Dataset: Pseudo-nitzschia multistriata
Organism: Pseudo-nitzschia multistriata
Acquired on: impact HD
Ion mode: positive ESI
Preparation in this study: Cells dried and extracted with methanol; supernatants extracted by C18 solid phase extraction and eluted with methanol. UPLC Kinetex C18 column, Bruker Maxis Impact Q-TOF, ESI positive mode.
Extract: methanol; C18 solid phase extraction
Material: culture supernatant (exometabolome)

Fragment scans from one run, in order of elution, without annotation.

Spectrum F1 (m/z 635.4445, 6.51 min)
197.0523   1
221.0892   1
228.0883   5
243.1121   12
244.1192   3
251.1026   2
261.1252   1
323.1318   1
329.1407   2
377.2775   1
563.3431   1
578.3772   3
579.3749   3
605.3893   2
606.3939   1
620.4175   9
621.4224   6
622.4232   2
632.4807   2
633.3389   2
633.4589   2
635.4429   100

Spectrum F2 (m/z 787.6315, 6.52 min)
122.0586   27
123.0052   1
123.0634   4
124.0487   9
173.0488   1
209.0547   1
279.0981   1
295.1375   1
337.1548   1
341.1397   1
395.1707   1
495.2613   3
513.2815   1
551.3309   2
607.3922   4
608.3882   2
649.4149   1
663.4531   2
664.4740   1
784.5839   1
785.5814   2
787.6289   100

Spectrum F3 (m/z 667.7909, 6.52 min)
175.1043   8
186.0967   8
351.2100   9
380.2376   10
389.2408   11
409.2552   8
409.7622   8
438.2830   10
438.7815   10
467.3027   16
496.2624   10
496.3230   9
505.3330   8
552.3345   8
563.3744   11
605.5079   11
608.3932   7
621.4219   8
664.4522   7
665.4366   8
665.5334   25
667.7906   100

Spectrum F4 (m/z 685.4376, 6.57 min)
685.4374   100

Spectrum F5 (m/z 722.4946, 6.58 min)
383.1274   1
439.1959   9
440.1986   2
495.2607   51
496.2639   15
497.2670   2
551.3259   58
552.3289   21
553.3306   4
607.3906   49
608.3941   21
609.3970   3
663.4550   30
664.4575   14
665.4617   4
685.4375   100
686.4402   21
703.4484   1

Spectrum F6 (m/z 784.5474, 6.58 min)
118.0847   2
122.0589   100
123.0617   9
124.0496   43
125.0532   3
439.1954   2
495.2605   14
496.2654   6
497.2677   1
551.3246   23
552.3303   6
553.3335   1
607.3895   21
608.3925   7
609.3987   2
663.4542   13
664.4561   5
665.4604   1

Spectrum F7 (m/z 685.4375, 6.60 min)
553.3331   1
685.4374   100

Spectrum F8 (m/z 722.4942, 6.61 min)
439.1951   7
440.1982   3
495.2610   47
496.2642   16
497.2704   2
551.3260   52
552.3294   19
553.3344   3
607.3915   47
608.3934   17
609.4000   4
663.4547   26
664.4593   12
665.4636   3
685.4376   100
686.4406   21
703.4457   1

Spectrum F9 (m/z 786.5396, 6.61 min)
121.0491   1
122.0588   100
123.0617   11
124.0501   43
125.0524   2
439.1948   2
495.2611   14
496.2633   6
551.3281   16
552.3302   6
553.3271   1
607.3900   17
608.3953   8
609.4021   2
663.4550   11
664.4578   5

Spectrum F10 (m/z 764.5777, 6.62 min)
100.0698   2
102.0865   100
103.0889   10
108.0419   3
439.1942   3
495.2622   17
496.2595   5
497.2605   2
551.3300   15
552.3298   6
607.3889   14
608.3994   6
609.4028   2
663.4515   7
664.4638   6
685.4407   9
727.3470   2

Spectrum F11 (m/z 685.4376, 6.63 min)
497.2686   1
685.4374   100

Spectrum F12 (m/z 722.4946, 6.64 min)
383.1289   1
439.1955   9
440.1993   2
495.2611   51
496.2650   15
497.2669   3
551.3262   55
552.3294   22
553.3333   4
607.3908   49
608.3935   20
609.3959   5
663.4543   29
664.4579   14
665.4616   3
685.4371   100
686.4410   22
703.4468   1

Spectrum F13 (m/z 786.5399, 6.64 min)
122.0588   100
123.0616   11
124.0498   54
125.0525   4
127.0859   1
439.1974   3
440.1979   1
495.2612   20
496.2616   6
551.3266   24
552.3288   9
553.3326   2
607.3904   24
608.3947   8
609.4007   2
663.4543   13
664.4553   7
665.4640   1

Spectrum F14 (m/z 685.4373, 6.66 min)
685.4372   100

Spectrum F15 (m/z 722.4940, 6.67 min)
383.1298   1
439.1952   10
440.1990   2
495.2609   46
496.2645   14
497.2673   2
551.3262   53
552.3284   18
553.3327   3
607.3903   43
608.3930   17
609.3955   4
663.4549   23
664.4587   10
665.4598   2
685.4368   100
686.4398   21
703.4492   1

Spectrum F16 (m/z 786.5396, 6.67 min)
122.0588   100
123.0611   9
124.0496   36
125.0528   2
127.0861   4
439.1937   2
495.2597   12
496.2647   3
551.3259   15
552.3293   6
553.3270   1
607.3924   14
608.3963   6
663.4566   7
664.4598   4

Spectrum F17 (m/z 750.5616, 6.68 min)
86.0511   9
88.0673   100
89.0720   6
90.0462   3
123.0021   3
193.0543   3
237.0946   3
307.1373   3
311.2800   3
439.1978   6
447.2481   3
495.2595   13
496.2623   6
497.2751   4
551.3229   18
552.3286   9
607.3914   18
608.4030   5
663.4611   8
664.4553   6
665.4559   3
747.5242   4

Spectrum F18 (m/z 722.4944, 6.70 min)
439.1962   9
440.1977   2
495.2612   44
496.2636   13
497.2704   2
551.3263   49
552.3297   19
553.3341   3
607.3909   37
608.3936   16
609.3982   4
663.4554   22
664.4586   10
665.4586   3
685.4374   100
686.4400   20

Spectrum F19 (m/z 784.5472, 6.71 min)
118.0840   4
122.0588   100
123.0045   1
123.0609   10
124.0495   26
125.0530   3
237.0883   1
439.1950   2
495.2631   7
496.2632   3
551.3267   12
552.3313   6
607.3934   9
608.3941   3
663.4517   7
664.4615   2
699.5829   2
781.6401   2

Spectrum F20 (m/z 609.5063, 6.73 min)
123.0046   1
124.0522   1
137.0213   1
163.0415   1
179.0385   1
197.0502   1
237.0890   1
253.0878   1
255.1028   1
265.1206   1
295.1320   1
311.1344   1
606.3893   1
606.5104   1
607.3004   1
607.3435   1
607.4953   1
609.5061   100

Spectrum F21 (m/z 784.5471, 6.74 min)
118.0833   2
121.0517   2
122.0589   100
123.0040   2
123.0635   8
124.0503   28
223.0711   2
237.0867   2
439.1980   2
495.2630   8
496.2669   3
551.3268   9
552.3294   3
607.3886   12
608.3924   6
663.4598   5
664.4589   3
699.5750   2
781.4283   2
781.6374   3
782.5330   2
782.6227   2

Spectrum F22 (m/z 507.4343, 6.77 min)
123.0026   14
124.0491   7
137.0196   4
147.0829   6
165.0230   6
209.0533   8
225.0455   5
237.0860   9
251.0730   4
265.0869   4
265.1266   4
277.0870   4
294.1585   4
295.1309   4
323.1284   4
390.2919   4
446.3057   5
447.2471   7
449.2823   5
505.2826   9
505.3359   16
507.4318   100

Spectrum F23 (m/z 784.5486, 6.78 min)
118.0841   5
122.0588   100
123.0076   2
123.0622   9
124.0497   22
253.0874   3
267.1054   2
271.0953   3
277.1545   2
311.1264   2
397.1799   2
495.2623   8
551.3221   11
552.3240   3
607.3927   8
608.3996   3
663.4607   4
664.4626   2
665.4583   2
781.4330   3
781.6348   6
782.6433   3

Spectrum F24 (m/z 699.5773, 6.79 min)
697.5688   1
699.5760   100

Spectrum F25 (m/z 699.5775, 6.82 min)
123.0081   1
137.0208   1
169.0551   1
181.0544   1
193.0574   1
209.0505   1
209.0910   1
223.0699   1
237.0865   1
251.1026   1
265.0861   1
271.0928   1
329.1415   1
337.1518   1
341.1443   1
363.1703   1
383.1573   1
383.2026   1
663.5631   1
696.5297   1
697.5638   2
699.5779   100

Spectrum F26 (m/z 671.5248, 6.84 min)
123.0050   6
137.0207   3
181.0558   8
197.0557   3
209.0535   3
211.0699   5
221.0949   3
223.0702   4
235.0764   4
237.0843   5
251.1077   3
255.0972   4
281.1160   3
329.1500   3
369.1717   3
371.1593   2
397.1747   3
668.5556   22
669.3408   3
669.3923   3
669.5668   13
671.5226   100

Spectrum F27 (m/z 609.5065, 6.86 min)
123.0032   2
135.0329   1
137.0224   2
181.0558   3
197.0523   2
209.0535   2
237.0921   1
243.1023   6
267.1071   1
281.1224   1
293.1537   1
295.0942   1
295.1379   1
297.1150   1
309.1483   1
323.1304   2
325.1533   1
351.1730   1
606.5147   2
607.2963   1
607.5282   3
609.5072   100

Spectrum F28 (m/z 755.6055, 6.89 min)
94.0216   1
137.0217   1
181.0552   1
209.0525   1
237.0882   1
265.1246   1
267.0970   1
271.0942   1
283.2479   1
284.2486   1
285.2530   1
325.1469   1
351.1711   1
385.1636   1
395.1947   1
401.1762   1
407.1956   1
752.6006   1
753.3710   1
753.5847   1
753.6334   1
755.6048   100

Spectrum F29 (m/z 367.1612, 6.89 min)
107.0503   28
121.0239   52
123.0046   70
123.0426   30
151.0390   42
165.0219   31
179.0406   47
183.0333   85
193.0567   65
195.0710   51
197.0886   29
209.0559   45
221.0988   42
237.0900   100
251.1012   28
293.1625   32
305.1572   47
309.1478   30
324.3081   32
367.1616   29

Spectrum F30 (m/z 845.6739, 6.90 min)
137.0567   2
181.0538   2
182.1602   3
186.0847   6
186.1199   5
186.1551   3
191.0770   2
197.0527   2
209.0531   3
211.0708   2
237.0883   3
251.0679   2
381.1872   3
387.1867   2
393.1747   2
411.1834   3
489.2278   2
842.6299   3
843.4838   2
843.5997   7
844.0980   6
845.6732   100

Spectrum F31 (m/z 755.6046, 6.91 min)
94.0222   1
123.0047   1
197.0538   1
223.0731   1
283.0955   1
283.2467   1
284.2477   1
285.2516   1
753.5052   1
753.5728   1
755.6041   100

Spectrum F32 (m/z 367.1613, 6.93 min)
121.0231   32
161.0650   32
179.0392   42
179.0721   46
181.0564   74
183.0305   29
193.0522   42
195.0691   40
209.0534   90
221.0897   48
223.0670   67
237.0876   90
251.0714   31
251.1102   43
265.1229   43
307.1007   55
307.1373   36
309.1173   34
365.1814   100
367.1641   47

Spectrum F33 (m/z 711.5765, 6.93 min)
179.0425   3
209.0519   3
249.0875   3
251.0703   3
255.1019   4
323.1280   2
367.1580   4
381.1865   3
463.2565   2
495.2590   7
496.2660   3
551.3245   7
552.3313   7
607.3944   5
608.3898   3
664.4647   3
687.4750   3
688.4778   3
709.4661   3
709.5626   12
709.6348   2
711.5774   100

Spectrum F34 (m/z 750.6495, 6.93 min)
88.0678   16
89.0145   2
123.0060   4
197.0520   2
207.0759   2
211.0665   4
213.1949   4
251.1078   2
255.1037   2
255.2124   11
256.2153   4
271.0947   3
283.2460   100
284.2494   15
285.2482   4
313.1500   2
329.1405   3
367.1565   4
495.2593   3
551.3295   3
607.4027   4
750.6494   4

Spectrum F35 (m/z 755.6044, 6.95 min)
94.0233   3
123.0053   2
181.0548   1
197.0512   1
211.0712   1
221.0885   1
251.1092   1
283.2486   1
284.2563   1
285.2501   1
297.1171   1
319.1942   1
324.1320   1
381.1322   1
383.1555   1
385.1747   1
607.3994   1
752.6456   1
753.5067   1
753.5720   2
753.6299   1
755.6049   100

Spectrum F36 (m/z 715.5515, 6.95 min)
123.0025   2
137.0227   1
178.0667   1
181.0557   2
195.0739   1
197.0517   1
209.0493   1
237.0880   1
251.1024   1
253.0856   1
265.0898   1
271.1015   1
281.1218   1
285.1079   1
295.1002   1
371.1847   1
399.1841   1
463.2616   1
711.5718   1
712.5829   8
713.5859   5
715.5503   100

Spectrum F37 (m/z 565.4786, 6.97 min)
123.0039   2
137.0221   1
177.0607   1
191.0741   1
193.0576   3
197.0504   2
207.0696   1
221.0913   1
223.0711   3
236.1118   1
237.0841   2
269.1192   1
271.0944   1
279.1371   2
282.2605   2
283.0954   2
310.2953   2
323.1342   2
563.3568   2
563.4286   1
563.4636   2
565.4763   100

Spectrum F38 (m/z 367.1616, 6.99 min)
97.0247   42
123.0058   76
123.0448   57
137.0237   92
165.0195   54
179.0415   41
181.0592   100
183.0388   73
193.0565   48
195.0761   37
209.0508   51
223.0685   46
237.0903   72
253.0849   39
277.1320   35
279.1338   35
307.0804   42
307.1358   55
309.1560   44
365.1360   50
367.1568   83

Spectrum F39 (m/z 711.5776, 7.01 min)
123.0028   1
253.0851   1
283.2437   1
284.2502   1
397.1773   1
495.2585   1
551.3265   1
552.3275   1
553.3331   1
607.3928   1
608.3887   1
687.4807   1
709.5598   1
711.5768   100

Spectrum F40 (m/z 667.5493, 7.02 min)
123.0055   1
181.0540   1
197.0507   1
219.1147   1
221.0933   1
237.0871   1
267.0996   1
323.1276   1
325.1379   1
353.1729   1
381.1890   1
440.1937   2
495.2625   2
496.2647   7
552.3273   3
553.3270   2
608.3931   2
664.4837   1
665.3462   1
665.4495   2
665.5354   4
667.5504   100

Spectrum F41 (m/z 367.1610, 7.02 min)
107.9277   21
121.0250   20
123.0047   42
124.0519   19
137.0246   39
161.0989   19
177.0620   28
179.0354   69
183.0353   41
193.0608   33
195.0357   19
195.0721   17
207.0741   27
209.0497   37
223.0694   21
235.1065   28
237.0876   100
307.1322   28
309.1149   21
365.1483   28
365.1788   29
365.2485   21

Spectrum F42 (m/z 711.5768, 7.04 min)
283.2448   1
284.2507   1
495.2591   1
709.4819   1
709.5694   1
711.5772   100

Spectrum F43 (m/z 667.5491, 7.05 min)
193.0564   1
195.0706   1
197.0536   1
209.0526   1
221.0894   2
223.0697   2
237.0862   2
295.1351   1
311.1328   1
419.2339   2
439.1964   2
440.1994   3
495.2625   3
496.2623   8
497.2648   2
552.3302   5
553.3367   1
608.3943   1
609.3956   1
665.4509   3
665.5295   7
667.5478   100

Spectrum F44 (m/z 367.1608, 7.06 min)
121.0261   19
123.0050   39
123.0453   20
163.0418   14
179.0356   30
193.0543   19
195.0731   21
197.0556   13
209.0544   43
221.0911   29
237.0871   100
277.1533   23
295.1381   21
307.0987   17
309.1125   17
309.1550   17
365.1788   29

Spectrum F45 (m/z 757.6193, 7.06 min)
209.0562   1
225.1033   1
235.1101   1
237.0930   1
237.1241   1
253.1212   1
255.1009   1
269.1162   2
283.0924   1
284.1098   1
325.1484   1
329.1439   1
397.1873   1
401.2024   1
419.1897   1
443.2119   1
754.5536   1
754.6305   1
755.3944   1
755.4594   1
755.6058   4
757.6204   100

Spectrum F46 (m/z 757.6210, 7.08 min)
94.0219   1
123.0056   1
193.0556   1
251.1028   1
283.0996   1
329.1352   1
337.1517   1
342.1479   1
367.1559   1
383.1926   1
385.1736   1
425.2123   1
427.1998   1
437.2061   1
439.1866   1
671.3672   1
754.5525   1
754.6346   1
755.3755   1
755.5417   1
755.6088   2
757.6186   100

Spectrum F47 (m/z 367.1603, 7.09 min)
102.0862   15
123.0039   30
139.0413   22
179.0400   33
179.0769   19
181.0572   32
183.0330   19
193.0565   22
209.0511   68
235.1076   24
237.0888   100
249.0923   15
249.1232   16
251.1059   20
307.1364   22
307.1717   22
309.1500   17
365.1759   20
365.2177   18
367.1616   27

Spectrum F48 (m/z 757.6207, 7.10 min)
104.0661   1
137.0221   1
181.0566   1
369.1823   1
755.6010   1
757.6201   100

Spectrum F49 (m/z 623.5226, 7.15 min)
113.0192   1
125.9545   1
237.0879   1
281.1554   1
289.9259   1
329.9440   1
351.9511   1
393.9594   3
413.9717   4
415.9639   3
455.9795   4
457.9863   1
475.9863   4
476.9861   1
477.9836   7
540.0030   14
541.0112   1
558.0129   6
559.0259   1
621.4156   3
621.5033   2
623.5224   100

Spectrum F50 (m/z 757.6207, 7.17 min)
123.0045   1
181.0534   1
195.0715   1
197.0512   1
754.6171   1
755.5995   1
757.6203   100

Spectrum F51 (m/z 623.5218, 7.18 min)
89.0162   1
123.0048   1
181.0502   1
251.1081   1
291.9232   1
329.9453   1
331.9410   1
351.9463   1
393.9617   2
395.9606   1
413.9637   1
415.9638   1
455.9835   2
457.9839   1
475.9914   2
477.9829   3
540.0040   8
541.0079   1
558.0093   2
621.4106   1
621.5041   1
623.5229   100

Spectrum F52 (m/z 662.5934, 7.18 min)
123.0047   2
195.0712   2
197.0524   1
255.2130   14
256.2176   2
269.2278   1
283.2454   100
284.2497   16
285.2498   3
311.2764   3
341.1465   2
383.1321   2
439.1966   12
440.1986   3
495.2603   27
496.2665   9
551.3275   18
552.3318   6
553.3309   1
607.3864   8
608.3957   3
659.5250   2

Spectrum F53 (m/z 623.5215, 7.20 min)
123.0018   1
177.0602   1
181.0535   1
235.1091   1
237.0850   1
289.9291   1
295.1367   1
331.9403   2
351.9442   1
393.9582   2
413.9684   2
415.9680   1
455.9825   2
475.9903   2
477.9843   5
540.0013   11
541.0078   2
558.0164   4
621.3273   1
621.4185   1
621.5019   1
623.5226   100

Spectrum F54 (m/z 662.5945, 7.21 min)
123.0438   7
181.0541   4
197.0502   7
207.0755   6
251.1069   4
255.2126   5
283.2449   100
284.2498   11
295.1346   6
365.1435   6
383.1311   12
439.1950   37
440.1971   15
495.2604   93
496.2658   26
551.3273   67
552.3314   19
607.3922   31
608.3906   11
609.3954   4
659.4127   4
660.5380   5

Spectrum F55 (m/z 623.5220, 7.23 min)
137.0198   2
197.0513   2
211.0674   2
269.9164   2
289.9248   2
323.1335   2
331.9441   2
333.9385   2
351.9450   2
393.9630   5
413.9652   3
415.9607   4
455.9793   5
475.9907   6
477.9798   10
493.9909   2
540.0013   21
541.0085   3
558.0120   10
621.4223   3
621.5046   4
623.5214   100

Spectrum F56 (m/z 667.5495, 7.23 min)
111.0034   3
123.0041   8
179.0370   4
179.0757   3
181.0559   4
209.0564   6
251.1060   2
307.1440   2
309.1519   3
311.1300   3
381.1768   4
439.1921   4
440.1976   5
495.2586   5
496.2664   15
497.2666   4
551.3329   4
552.3281   11
608.3949   4
665.4499   5
665.5364   10
667.5487   100

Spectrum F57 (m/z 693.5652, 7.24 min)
123.0014   1
124.9809   1
132.9546   1
137.0246   1
181.0500   1
193.0568   1
209.0534   1
211.1123   1
221.0578   1
237.0860   2
239.1020   1
325.1196   1
334.1908   1
339.1314   2
347.1738   1
365.1816   1
381.1792   1
551.3220   2
690.5410   1
691.3903   2
691.5895   1
693.5662   100

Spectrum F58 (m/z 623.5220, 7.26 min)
123.0054   2
137.0224   1
197.0516   2
309.1499   1
331.9353   2
351.9511   1
353.9413   2
373.9569   1
393.9629   3
413.9700   4
415.9648   4
455.9798   4
457.9724   2
475.9874   4
477.9853   7
540.0020   19
541.0060   2
558.0142   8
621.3619   1
621.4200   3
621.5071   4
623.5218   100

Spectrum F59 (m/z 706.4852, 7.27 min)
117.0519   18
175.1019   21
186.0960   15
233.1543   15
323.1303   12
380.2323   19
389.2408   18
409.2654   12
438.2839   25
438.7798   16
447.2905   15
495.2646   16
496.3238   18
505.3299   19
551.3158   13
563.3746   16
607.3893   28
621.4298   17
663.4598   32
664.4599   14
679.4614   22
706.4860   100

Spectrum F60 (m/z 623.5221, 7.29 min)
393.9620   1
415.9675   1
455.9815   1
475.9823   1
477.9836   2
540.0032   5
558.0171   1
621.4159   1
623.5216   100

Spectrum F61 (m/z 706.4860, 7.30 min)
117.0519   13
175.1051   8
197.0529   5
295.1338   6
313.1835   7
380.2353   11
389.2408   8
409.2582   8
438.2792   13
447.2881   13
467.3073   9
467.8093   6
496.3274   9
525.3455   6
551.3250   5
554.3723   6
563.3842   7
607.3927   6
621.4127   7
663.4536   10
679.4645   10
706.4863   100

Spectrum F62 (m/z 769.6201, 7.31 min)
102.0861   2
108.0405   10
123.0070   3
209.0534   3
211.0721   4
221.0883   3
222.1011   2
263.1438   2
343.1684   2
351.1630   3
381.1783   3
403.1826   2
411.1896   3
413.2115   2
445.1993   2
685.4427   6
686.4528   3
766.4368   4
766.6280   2
767.4065   4
767.6080   4
769.6206   100

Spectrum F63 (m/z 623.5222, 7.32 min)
540.0013   1
558.0156   1
623.5222   100
